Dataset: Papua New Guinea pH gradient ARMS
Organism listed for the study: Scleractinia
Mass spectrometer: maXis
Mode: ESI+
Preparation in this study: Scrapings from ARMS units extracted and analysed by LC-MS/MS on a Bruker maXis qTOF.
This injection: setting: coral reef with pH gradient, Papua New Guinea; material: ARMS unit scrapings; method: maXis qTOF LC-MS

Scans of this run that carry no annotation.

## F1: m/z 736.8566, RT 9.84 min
top (>50%)	226.9503
high (15-50%)	337.9283 / 362.9297 / 399.2453 / 430.9117 / 469.8981 / 498.8924 / 533.3384 / 539.2607 / 566.9034

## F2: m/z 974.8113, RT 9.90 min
top (>50%)	430.9104 / 498.9001 / 566.8902
high (15-50%)	158.9818 / 226.9497 / 362.9255 / 499.9275 / 634.8846 / 702.8644 / 838.8040

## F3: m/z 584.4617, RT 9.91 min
top (>50%)	200.9489 / 226.9490
high (15-50%)	158.9659 / 177.1330 / 242.9084 / 243.9463 / 332.2588 / 581.4597 / 582.8951 / 584.4679

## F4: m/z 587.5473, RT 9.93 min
top (>50%)	587.5494
high (15-50%)	200.9531 / 226.9485 / 264.9254 / 385.2448 / 423.3006 / 425.3217 / 585.3763
mid (4-15%)	158.9609 / 335.2660

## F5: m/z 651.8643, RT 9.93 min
top (>50%)	226.9506
high (15-50%)	158.9642 / 174.9505 / 242.9243 / 243.9415 / 310.9339 / 532.3438
mid (4-15%)	217.0779 / 294.9470 / 531.3365

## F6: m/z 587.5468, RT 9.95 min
top (>50%)	587.5454
high (15-50%)	200.9473
mid (4-15%)	158.9620 / 226.9503 / 246.1611 / 311.9309 / 320.8621 / 408.8971 / 472.9030 / 519.2733

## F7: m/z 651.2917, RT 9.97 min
top (>50%)	226.9532 / 651.2923
high (15-50%)	158.9660 / 242.9240 / 244.9792 / 378.9008 / 531.3430 / 584.4592
mid (4-15%)	164.9202 / 635.4291

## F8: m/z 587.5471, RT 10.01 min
top (>50%)	226.9504 / 587.5497
high (15-50%)	158.9631 / 179.1191 / 200.9511
mid (4-15%)	129.9868 / 135.0077 / 231.0776 / 326.2101 / 336.9285

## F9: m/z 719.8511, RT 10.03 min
top (>50%)	226.9509 / 651.2955
high (15-50%)	158.9647 / 242.9387 / 362.9310 / 379.9114 / 393.2816 / 404.9012 / 492.2132 / 653.3040

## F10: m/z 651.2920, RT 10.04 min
top (>50%)	226.9526 / 243.9412 / 651.2917
high (15-50%)	129.9846 / 158.9644 / 164.9182 / 174.9513 / 175.9477 / 242.9248 / 244.9853

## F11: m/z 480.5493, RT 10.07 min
top (>50%)	480.5466
high (15-50%)	153.1588
mid (4-15%)	226.9544 / 256.2924 / 327.1307 / 345.2280 / 359.2264 / 411.3270 / 412.9916 / 435.1908

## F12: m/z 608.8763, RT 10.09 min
top (>50%)	200.9516
high (15-50%)	226.9497 / 362.9259
mid (4-15%)	142.9359 / 158.9641 / 227.9520 / 252.8795 / 336.9336 / 426.2665 / 599.7356

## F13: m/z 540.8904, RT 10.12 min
top (>50%)	200.9517
high (15-50%)	158.9662 / 200.9886 / 224.7604
mid (4-15%)	135.0007 / 197.9810 / 230.9306 / 266.9820 / 310.9198 / 436.1154

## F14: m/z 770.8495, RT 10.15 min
top (>50%)	226.9510 / 362.9274 / 430.9131
high (15-50%)	294.9383
mid (4-15%)	158.9647 / 431.9096 / 570.8583 / 634.8828 / 637.2844 / 638.2634

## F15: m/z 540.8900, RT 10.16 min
top (>50%)	200.9514
high (15-50%)	158.9627 / 226.9587 / 242.9413 / 243.9370 / 310.9373 / 339.1579 / 345.1251 / 361.9328
mid (4-15%)	259.1331

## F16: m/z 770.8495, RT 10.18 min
top (>50%)	226.9505
high (15-50%)	294.9387 / 362.9297 / 430.9138
mid (4-15%)	158.9666 / 227.9909 / 431.9273 / 451.1163 / 498.9050 / 566.8999

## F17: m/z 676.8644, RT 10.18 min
top (>50%)	226.9498 / 336.9258 / 404.9165
high (15-50%)	200.9538 / 265.9597 / 406.9168 / 472.9096 / 498.8958 / 540.8976 / 633.3474

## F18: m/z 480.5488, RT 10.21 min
top (>50%)	480.5499
mid (4-15%)	167.0431 / 191.1046 / 192.1101 / 200.9538 / 208.8905 / 211.1343 / 226.9546 / 242.2952 / 345.2431

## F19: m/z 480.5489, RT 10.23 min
top (>50%)	480.5535
high (15-50%)	107.9691 / 124.9410 / 256.2995 / 413.2558 / 463.3717
mid (4-15%)	217.9439 / 226.9401 / 309.1225 / 478.3303

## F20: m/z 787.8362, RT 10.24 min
top (>50%)	226.9485
high (15-50%)	158.9630 / 243.9327 / 322.8694 / 336.9289 / 362.9272 / 378.9111 / 430.9152 / 447.9062 / 651.2942

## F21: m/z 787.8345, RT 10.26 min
top (>50%)	226.9490
high (15-50%)	158.9657 / 200.9491 / 362.9310 / 378.9152 / 379.9185 / 404.9148 / 430.9146 / 446.9080 / 450.1028

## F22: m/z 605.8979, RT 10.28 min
top (>50%)	200.9512
high (15-50%)	158.9669 / 226.9521 / 265.9616 / 336.9303
mid (4-15%)	206.1161 / 334.2033 / 430.9227 / 437.1918 / 525.2526

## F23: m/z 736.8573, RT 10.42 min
top (>50%)	226.9510 / 294.9401 / 362.9199
high (15-50%)	158.9643 / 371.1615 / 395.8719 / 395.9017 / 430.9157 / 431.9267 / 634.8758

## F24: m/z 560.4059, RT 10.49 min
top (>50%)	560.4131
high (15-50%)	158.9645 / 161.0159 / 200.9500 / 226.9491 / 293.0867 / 360.3264 / 393.3107
mid (4-15%)	337.0656 / 398.8796

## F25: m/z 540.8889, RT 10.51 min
top (>50%)	200.9510
high (15-50%)	129.9862 / 265.9574 / 282.2824 / 331.2127
mid (4-15%)	203.1982 / 243.9504 / 252.8834 / 442.9330 / 503.3249

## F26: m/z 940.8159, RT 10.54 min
top (>50%)	226.9534
high (15-50%)	227.9608 / 228.9595 / 270.9698 / 362.9239 / 430.9217 / 634.8774 / 634.9164 / 666.8297 / 906.8327

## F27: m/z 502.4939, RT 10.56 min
top (>50%)	437.3371
high (15-50%)	158.9642 / 159.9647 / 160.9693 / 184.8922 / 226.9514 / 227.9550 / 235.1960 / 277.1133 / 283.1053

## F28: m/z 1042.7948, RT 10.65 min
top (>50%)	226.9490 / 430.9205 / 566.8865
high (15-50%)	158.9659 / 362.9218 / 498.9139 / 634.8766 / 702.8613 / 770.8418 / 906.8234

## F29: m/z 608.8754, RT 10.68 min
top (>50%)	200.9523 / 265.9609 / 336.9269
high (15-50%)	226.9528 / 404.9135
mid (4-15%)	251.0851 / 337.9260 / 405.9173 / 469.9193 / 573.8347

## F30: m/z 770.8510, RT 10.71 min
top (>50%)	226.9518 / 362.9288
high (15-50%)	294.9414 / 430.9160
mid (4-15%)	158.9630 / 227.0157 / 235.1382 / 364.9283 / 498.9023 / 634.8687

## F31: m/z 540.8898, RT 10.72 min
top (>50%)	200.9534
high (15-50%)	135.0034 / 226.9509
mid (4-15%)	129.9911 / 198.9566 / 227.9612 / 243.9410 / 254.9510 / 314.8990 / 477.2483

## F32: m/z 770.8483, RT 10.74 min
top (>50%)	226.9519 / 362.9296
high (15-50%)	158.9659 / 294.9412 / 430.9171
mid (4-15%)	227.9544 / 243.2708 / 431.9154 / 472.9034 / 498.8959

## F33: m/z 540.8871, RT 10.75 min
top (>50%)	200.9528
high (15-50%)	107.9656 / 129.9878 / 132.9841 / 158.9637 / 265.9563 / 267.9678 / 538.5980 / 539.3628
mid (4-15%)	502.5141

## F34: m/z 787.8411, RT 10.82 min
top (>50%)	226.9503 / 362.9261
high (15-50%)	158.9621 / 242.9265 / 336.9363 / 379.9262 / 431.9402 / 582.9076 / 672.4113 / 682.8969

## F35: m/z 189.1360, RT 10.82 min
top (>50%)	134.0966
high (15-50%)	91.0719 / 130.0760 / 149.1208 / 151.0611 / 160.1083 / 174.1118
mid (4-15%)	106.9050 / 135.0988 / 159.0976

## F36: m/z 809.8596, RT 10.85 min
top (>50%)	226.9506 / 265.9630
high (15-50%)	158.9669 / 184.0783 / 336.9180 / 362.9235 / 401.9312 / 404.9185 / 469.9283 / 472.9041

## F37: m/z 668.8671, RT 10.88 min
top (>50%)	226.9496 / 362.9236 / 430.9099
high (15-50%)	158.9626 / 175.0379 / 371.1907 / 404.9180 / 498.8970 / 566.8798 / 634.8737

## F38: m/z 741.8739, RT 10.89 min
top (>50%)	226.9507 / 265.9631
high (15-50%)	158.9626 / 200.9534 / 336.9251 / 362.9271 / 401.9345 / 430.9123
mid (4-15%)	256.9585 / 404.9103

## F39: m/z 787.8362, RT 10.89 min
top (>50%)	226.9473
high (15-50%)	158.9653 / 200.9732 / 265.9627 / 378.8971 / 379.9084 / 446.8916 / 447.8983 / 472.8948 / 498.9110

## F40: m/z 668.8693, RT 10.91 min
top (>50%)	226.9488 / 362.9264 / 430.9113
high (15-50%)	158.9615 / 363.9357 / 364.9257 / 381.2932 / 498.8932 / 540.8912 / 566.8897

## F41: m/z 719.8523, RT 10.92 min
top (>50%)	226.9522
high (15-50%)	129.9868 / 200.9508 / 311.0175 / 362.9367 / 378.8993 / 383.1765 / 430.9239 / 566.8844
mid (4-15%)	243.0267

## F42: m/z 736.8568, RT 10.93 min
top (>50%)	226.9503 / 362.9279 / 430.9124
high (15-50%)	158.9655 / 430.9645 / 463.8643 / 498.9025 / 566.8933 / 634.8555 / 634.9025

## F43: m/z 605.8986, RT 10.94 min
top (>50%)	200.9521 / 226.9511
high (15-50%)	158.9630 / 162.9406 / 216.9322 / 265.9607 / 266.9734 / 362.9288 / 378.9041
mid (4-15%)	458.8373

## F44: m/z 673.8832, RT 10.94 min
top (>50%)	200.9498 / 226.9507 / 265.9622
high (15-50%)	336.9272 / 362.9247 / 378.9196 / 401.2634 / 430.9283 / 472.8918 / 556.8285

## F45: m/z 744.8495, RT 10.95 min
top (>50%)	226.9494 / 472.9030
high (15-50%)	158.9653 / 362.9250 / 404.9147 / 430.9089 / 469.9201 / 474.9475 / 540.8879 / 605.8846

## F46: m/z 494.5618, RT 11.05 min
top (>50%)	494.5661
high (15-50%)	158.9623
mid (4-15%)	90.9746 / 201.9594 / 218.9259 / 226.9494 / 242.2828 / 357.1392 / 385.1740 / 477.2939

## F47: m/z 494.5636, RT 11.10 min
top (>50%)	494.5685
mid (4-15%)	158.9651 / 159.9777 / 187.0313 / 215.0343 / 226.9545 / 243.2830 / 287.2365 / 307.1501 / 432.2721

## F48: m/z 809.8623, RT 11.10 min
top (>50%)	226.9511
high (15-50%)	200.9582 / 242.9230 / 265.9607 / 336.9286 / 404.9262 / 430.9160 / 469.9297 / 472.8988 / 540.8938

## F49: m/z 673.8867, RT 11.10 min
top (>50%)	158.9649 / 200.9530 / 226.9507 / 265.9629
high (15-50%)	149.0939 / 198.9515 / 242.9238 / 362.9204 / 403.2732 / 502.8884

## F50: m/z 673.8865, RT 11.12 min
top (>50%)	200.9562 / 226.9525 / 265.9596
high (15-50%)	158.9625 / 162.0182 / 195.0410 / 243.9403 / 246.0225 / 336.9274 / 404.9214

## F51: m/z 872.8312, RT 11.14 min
top (>50%)	226.9513 / 430.9098
high (15-50%)	362.9229 / 499.9184 / 500.9067 / 566.8846 / 634.8676 / 649.9659 / 666.8531 / 702.8709

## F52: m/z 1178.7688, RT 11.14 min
top (>50%)	226.9512
high (15-50%)	227.9577 / 430.9059 / 566.8799 / 634.8760 / 702.8727 / 703.8589 / 838.8463 / 908.8629 / 975.3052

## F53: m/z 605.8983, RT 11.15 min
top (>50%)	200.9516 / 226.9500 / 265.9641
high (15-50%)	129.9871 / 148.9329 / 158.9607 / 197.9755 / 228.9504 / 264.9290 / 397.3664

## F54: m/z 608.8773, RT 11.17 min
top (>50%)	200.9514
high (15-50%)	158.9631 / 265.9641 / 336.9271
mid (4-15%)	106.9461 / 226.9515 / 239.9644 / 333.9310 / 362.9218 / 475.0725

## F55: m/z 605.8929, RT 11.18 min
top (>50%)	200.9499 / 226.9495
high (15-50%)	129.9877 / 158.9646 / 197.9776 / 242.9256 / 265.9670 / 336.9261 / 366.9034 / 515.3842

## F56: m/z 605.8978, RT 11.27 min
top (>50%)	200.9513 / 265.9616
high (15-50%)	106.9522 / 129.9863 / 158.9622 / 197.9797 / 226.9476 / 266.9623 / 311.9268 / 336.9246

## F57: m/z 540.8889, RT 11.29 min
top (>50%)	200.9523
high (15-50%)	129.9874 / 158.9895 / 226.9506 / 241.0030 / 242.9875 / 265.9767 / 306.2395 / 325.1232 / 407.2102

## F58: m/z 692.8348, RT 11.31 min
top (>50%)	226.9518
high (15-50%)	134.9971 / 158.9639 / 216.9584 / 243.9453 / 265.9634 / 270.9778 / 354.9018 / 362.9276 / 540.8746

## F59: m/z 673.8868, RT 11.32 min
top (>50%)	200.9512 / 226.9520 / 265.9638
high (15-50%)	90.9795 / 116.0581 / 158.9670 / 197.9781 / 227.9552 / 336.9265 / 362.9258

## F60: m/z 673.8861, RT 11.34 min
top (>50%)	200.9498 / 226.9499
high (15-50%)	129.9864 / 158.9640 / 227.9520 / 265.9628 / 336.9274 / 394.3021 / 404.9219 / 430.9256

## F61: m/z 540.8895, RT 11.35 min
top (>50%)	200.9525
high (15-50%)	129.9884 / 135.0023 / 158.9637 / 265.9621
mid (4-15%)	132.9869 / 202.9539 / 230.9332 / 270.9765 / 336.9340

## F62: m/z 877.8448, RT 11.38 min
top (>50%)	226.9495
high (15-50%)	265.9616 / 294.9402 / 362.9274 / 430.9106 / 469.9247 / 472.9017 / 498.9135 / 540.8911 / 566.8989

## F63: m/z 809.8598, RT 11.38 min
top (>50%)	226.9496 / 265.9611 / 362.9304 / 401.9371 / 404.9219 / 472.9093
high (15-50%)	336.9221 / 430.9212 / 469.9286 / 807.5015

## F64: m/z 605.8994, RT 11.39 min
top (>50%)	200.9530
high (15-50%)	130.9877 / 197.9715 / 226.9509 / 265.9639 / 326.3015 / 336.9297
mid (4-15%)	132.1016 / 158.9629 / 547.3469

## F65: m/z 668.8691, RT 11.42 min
top (>50%)	226.9488 / 430.9091
high (15-50%)	158.9623 / 309.1918 / 362.9235 / 498.9006 / 566.8916
mid (4-15%)	432.9108 / 433.9300 / 484.9243

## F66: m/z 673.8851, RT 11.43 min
top (>50%)	226.9498 / 265.9628
high (15-50%)	158.9626 / 200.9530 / 220.1378 / 266.9632 / 267.9722 / 334.9559 / 336.9324 / 362.9305

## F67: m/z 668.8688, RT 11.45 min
top (>50%)	226.9507
high (15-50%)	362.9272 / 430.9141 / 431.9136 / 566.8918
mid (4-15%)	158.9636 / 227.9474 / 294.9405 / 498.9043 / 634.8704

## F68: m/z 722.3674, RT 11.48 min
top (>50%)	226.9531
high (15-50%)	362.9253 / 379.9136 / 430.9265 / 447.9084 / 472.9129 / 498.9074 / 540.8925 / 608.8917 / 685.4164

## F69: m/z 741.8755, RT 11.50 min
top (>50%)	200.9559 / 226.9534 / 265.9612
high (15-50%)	158.9626 / 227.9556 / 336.9291 / 344.8831 / 396.9118 / 401.9455 / 404.9205

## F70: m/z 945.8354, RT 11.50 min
top (>50%)	226.9531
high (15-50%)	158.9655 / 404.9228 / 430.9162 / 469.9286 / 541.9001 / 566.8743 / 605.9111 / 608.8853 / 944.0168

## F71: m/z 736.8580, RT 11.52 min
top (>50%)	226.9521 / 430.9143
high (15-50%)	158.9621 / 227.9527 / 294.9355 / 362.9240 / 498.9092 / 499.8944 / 634.8869 / 702.8785

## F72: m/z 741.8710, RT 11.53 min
top (>50%)	200.9537 / 226.9514 / 265.9638
high (15-50%)	158.9625 / 336.9303 / 362.9214 / 401.9499 / 469.9250 / 472.9009 / 715.8875

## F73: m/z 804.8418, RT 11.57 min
top (>50%)	226.9507 / 430.9138
high (15-50%)	228.9558 / 294.9347 / 362.9271 / 378.9189 / 498.9068 / 566.8840 / 567.8945 / 702.8520

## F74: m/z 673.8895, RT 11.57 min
top (>50%)	200.9503 / 265.9605
high (15-50%)	106.9703 / 228.9528 / 336.9261 / 362.9229 / 430.9324 / 446.9440
mid (4-15%)	129.9846 / 537.9288

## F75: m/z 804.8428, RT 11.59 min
top (>50%)	226.9510 / 362.9239 / 430.9127 / 566.8892
high (15-50%)	158.9631 / 294.9393 / 498.8981 / 566.9371 / 702.8676 / 770.8453

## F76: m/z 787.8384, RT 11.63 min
top (>50%)	226.9501 / 362.9262
high (15-50%)	336.9195 / 378.9026 / 379.9155 / 430.9107 / 472.8952 / 540.8766 / 652.4106 / 682.8870

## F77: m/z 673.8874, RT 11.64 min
top (>50%)	200.9497 / 226.9510 / 265.9615
high (15-50%)	158.9623 / 197.9684 / 266.9626 / 267.0992 / 333.9490 / 336.9300 / 404.9168

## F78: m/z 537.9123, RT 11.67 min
top (>50%)	200.9511 / 226.9501 / 265.9597 / 336.9239
high (15-50%)	129.9900 / 158.9638 / 197.9714 / 241.9977 / 266.9597 / 379.9187

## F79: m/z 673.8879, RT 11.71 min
top (>50%)	158.9611 / 200.9528 / 226.9511 / 265.9608
high (15-50%)	227.9512 / 266.9644 / 268.9421 / 336.9263 / 404.9292 / 430.9110

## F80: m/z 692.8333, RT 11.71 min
top (>50%)	226.9510
high (15-50%)	129.9869 / 158.9619 / 200.9536 / 265.9497 / 265.9703 / 276.9334 / 352.8957 / 362.9229 / 422.8908

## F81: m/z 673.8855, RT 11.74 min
top (>50%)	200.9508 / 226.9507 / 265.9614
high (15-50%)	228.9596 / 242.9250 / 243.9414 / 336.9254 / 362.9287 / 364.9224 / 592.8728

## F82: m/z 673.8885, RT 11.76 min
top (>50%)	200.9507 / 226.9514 / 265.9641
high (15-50%)	158.9630 / 266.9700 / 336.9282 / 430.9161 / 467.2434 / 498.8947
mid (4-15%)	352.8956

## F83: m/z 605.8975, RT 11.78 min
top (>50%)	200.9527 / 226.9497
high (15-50%)	129.9862 / 158.9629 / 242.9192 / 265.9592 / 336.9212 / 355.0645 / 379.9248 / 458.8552

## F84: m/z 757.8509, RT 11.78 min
top (>50%)	226.9517
high (15-50%)	401.9501 / 420.8828 / 430.9099 / 488.8759 / 498.8997 / 702.8334
mid (4-15%)	364.9235 / 469.9309 / 755.4651

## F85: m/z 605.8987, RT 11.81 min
top (>50%)	200.9516 / 265.9606
high (15-50%)	158.9607 / 197.9754 / 226.9499 / 336.9450 / 362.9226
mid (4-15%)	293.1344 / 305.9539 / 336.9194

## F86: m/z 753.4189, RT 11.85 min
top (>50%)	685.4311 / 686.4365
high (15-50%)	200.9536 / 226.9496 / 430.9109 / 687.4487
mid (4-15%)	273.1625 / 347.1853 / 709.3694 / 711.3668

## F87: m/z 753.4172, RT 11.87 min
top (>50%)	685.4344
high (15-50%)	226.9472 / 686.4317 / 687.4447 / 710.3770 / 711.3816
mid (4-15%)	173.8860 / 217.0325 / 362.9536 / 431.9153

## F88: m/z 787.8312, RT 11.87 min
top (>50%)	226.9492
high (15-50%)	123.0984 / 149.9219 / 242.9108 / 294.9318 / 362.9231 / 363.9264 / 379.9088 / 430.9058 / 446.8923

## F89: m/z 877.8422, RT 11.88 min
top (>50%)	217.1008 / 226.9462
high (15-50%)	158.9660 / 362.9221 / 430.9091 / 472.8954 / 540.8994 / 605.8984 / 608.8812 / 702.8574

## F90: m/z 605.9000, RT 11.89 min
top (>50%)	200.9513 / 226.9506
high (15-50%)	158.9644 / 197.9706 / 265.9649 / 336.9232
mid (4-15%)	291.2898 / 336.9514 / 378.9231 / 379.9169

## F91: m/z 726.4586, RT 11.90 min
top (>50%)	685.4349 / 686.4398
high (15-50%)	200.9570 / 226.9510
mid (4-15%)	227.9453 / 265.9628 / 294.9366 / 430.9084 / 472.9068 / 687.4354

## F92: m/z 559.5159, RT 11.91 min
top (>50%)	559.5181
high (15-50%)	218.9166 / 226.9495
mid (4-15%)	158.9632 / 216.9201 / 285.1006 / 294.9290 / 298.9173 / 299.9125 / 363.0130

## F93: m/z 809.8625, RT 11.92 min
top (>50%)	150.1274 / 226.9506 / 265.9582 / 401.9390
high (15-50%)	129.9875 / 135.1077 / 336.9239 / 362.9226 / 404.9071 / 430.9156

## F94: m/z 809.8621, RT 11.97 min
top (>50%)	150.1278 / 226.9529 / 265.9603 / 362.9296 / 401.9362
high (15-50%)	336.9322 / 404.9102 / 430.9142 / 469.9199 / 472.9020

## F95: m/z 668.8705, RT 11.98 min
top (>50%)	226.9507 / 362.9269 / 430.9153
high (15-50%)	294.9411 / 465.2216 / 498.9095 / 566.8928 / 634.8817
mid (4-15%)	227.9504 / 567.9265

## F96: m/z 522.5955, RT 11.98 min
top (>50%)	522.5984
mid (4-15%)	133.9818 / 162.9414 / 194.0970 / 226.9456 / 252.9724 / 298.9186 / 341.1491 / 407.2031 / 417.8418

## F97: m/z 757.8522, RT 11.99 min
top (>50%)	226.9522
high (15-50%)	197.9748 / 200.9590 / 422.8851 / 430.9187 / 446.8795 / 488.8841 / 537.9135 / 608.8801 / 702.8657

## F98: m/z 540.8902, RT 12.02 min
top (>50%)	200.9513
high (15-50%)	135.0071 / 158.9647 / 173.0728 / 176.9667 / 197.9757 / 239.9604 / 242.9310 / 261.1117 / 538.5371

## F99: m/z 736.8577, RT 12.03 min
top (>50%)	226.9509
high (15-50%)	158.9627 / 294.9319 / 362.9280 / 430.9155 / 498.9059 / 566.8867 / 634.8867
mid (4-15%)	362.9641 / 583.8793

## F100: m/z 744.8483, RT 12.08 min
top (>50%)	158.9628 / 226.9523 / 404.9167 / 430.9177 / 472.9051
high (15-50%)	336.9282 / 364.9323 / 469.9202 / 469.9539 / 540.8881
